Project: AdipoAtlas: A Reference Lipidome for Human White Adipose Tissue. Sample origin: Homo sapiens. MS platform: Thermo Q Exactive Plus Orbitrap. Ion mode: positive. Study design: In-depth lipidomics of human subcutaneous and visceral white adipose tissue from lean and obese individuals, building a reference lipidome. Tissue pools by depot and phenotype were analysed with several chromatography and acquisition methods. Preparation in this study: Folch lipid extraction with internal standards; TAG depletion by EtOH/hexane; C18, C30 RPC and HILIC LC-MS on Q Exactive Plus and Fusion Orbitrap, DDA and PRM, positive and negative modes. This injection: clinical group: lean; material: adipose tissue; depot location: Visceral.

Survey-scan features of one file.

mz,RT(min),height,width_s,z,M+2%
547.472,17.32,2.3e6,11,1,-
159.030,17.32,9.3e5,29,-,-
603.438,17.32,8.4e5,9,-,-
141.000,17.33,4.4e6,4,-,-
177.055,17.33,2.2e6,33,-,-
149.023,17.36,2.1e6,9,-,-
102.092,17.36,3.1e6,5,-,-
746.509,17.36,2.1e6,11,1,15
674.511,17.36,7.1e5,7,-,-
584.516,17.36,6.8e5,11,-,-
159.011,17.38,2.1e6,16,-,-
214.084,17.38,1.2e6,13,-,-
141.000,17.39,4.2e6,4,-,-
114.092,17.39,1.2e6,5,-,-
144.982,17.40,6.2e6,3,-,-
726.534,17.41,2.1e6,9,-,-
692.559,17.41,1.7e6,14,-,-
742.539,17.41,1.3e6,8,-,-
718.574,17.42,3.1e6,18,1,11
102.092,17.43,2.8e6,3,-,-
613.480,17.43,2.1e6,15,1,16
772.525,17.43,1.3e6,10,-,-
780.530,17.43,1.3e6,13,1,14
573.487,17.43,1.2e6,9,1,8
608.525,17.43,5.7e6,12,1,9
212.074,17.43,1.9e6,4,-,-
114.092,17.43,1.4e6,9,-,-
817.591,17.43,9.5e5,13,-,-
816.587,17.46,1.9e6,16,-,-
771.598,17.46,1.1e6,8,-,-
141.000,17.48,4.8e6,8,-,-
118.065,17.48,2.1e6,7,-,-
149.023,17.48,1.8e6,5,-,-
832.543,17.48,1.3e6,13,-,-
144.982,17.49,6.2e6,4,-,-
790.571,17.49,4.5e6,16,1,-
520.509,17.49,3.6e6,10,1,7
766.560,17.49,7.6e5,7,-,-
560.501,17.49,4.5e6,10,-,-
212.074,17.49,2.3e6,29,-,-
214.095,17.49,1.2e6,9,-,-
232.119,17.50,8.7e5,77,-,-
214.084,17.51,1.5e6,11,-,-
561.505,17.52,1.8e6,10,-,-
836.615,17.53,2.0e6,11,-,-
820.621,17.53,1.1e6,18,1,-
146.980,17.56,3.1e6,42,1,-
171.149,17.56,7.2e5,53,-,-
794.567,17.57,1.4e6,17,-,-
798.600,17.57,1.3e6,30,-,-
114.092,17.57,1.3e6,4,-,-
832.582,17.57,1.3e6,16,1,-
102.092,17.60,2.7e6,4,-,-
159.011,17.60,2.0e6,2,-,-
780.589,17.60,1.6e6,15,1,15
719.605,17.60,7.2e5,12,-,-
606.486,17.62,8.4e5,7,1,-
726.543,17.62,4.2e6,13,1,-
856.582,17.62,2.4e6,8,1,12
722.509,17.62,2.3e6,9,1,7
639.495,17.62,1.7e6,7,1,11
214.095,17.62,9.7e5,5,-,-
141.000,17.63,4.5e6,5,-,-
159.011,17.63,2.0e6,3,-,-
214.084,17.63,1.2e6,12,-,-
1158.034,17.63,9.9e5,5,1,29
114.092,17.64,1.3e6,6,-,-
634.540,17.67,4.8e6,17,1,11
747.599,17.67,7.7e5,10,-,-
141.000,17.68,4.5e6,3,-,-
214.095,17.68,1.2e6,9,-,-
753.587,17.69,3.5e6,8,1,12
544.303,17.69,7.6e5,12,-,-
144.982,17.70,5.1e6,5,-,-
141.000,17.70,4.4e6,4,-,-
756.551,17.75,5.0e6,17,1,-
704.558,17.75,1.4e6,10,1,-
738.542,17.75,1.1e6,7,1,-
799.603,17.75,8.4e5,28,-,-
769.558,17.75,1.1e6,5,2,-
570.509,17.76,6.6e5,10,1,-
772.077,17.77,8.3e5,13,-,-
214.084,17.78,1.3e6,17,-,-
730.573,17.79,1.0e6,12,-,-
1468.130,17.79,7.5e5,6,1,-
609.528,17.80,1.6e6,12,1,-
761.624,17.80,1.3e6,6,-,-
684.203,17.81,1.7e6,10,1,28
798.540,17.81,1.1e6,24,-,-
608.525,17.82,3.6e6,12,-,-
190.144,17.82,1.6e6,14,-,-
125.000,17.82,1.3e6,15,-,-
783.636,17.82,1.1e6,21,1,21
792.552,17.82,8.6e5,9,-,-
190.395,17.82,6.7e5,15,-,-
1162.355,17.82,6.3e5,7,2,-
751.546,17.84,1.2e6,10,-,-
783.068,17.86,1.2e6,19,-,-
786.638,17.86,8.9e5,8,-,-
760.528,17.86,7.6e5,9,-,-
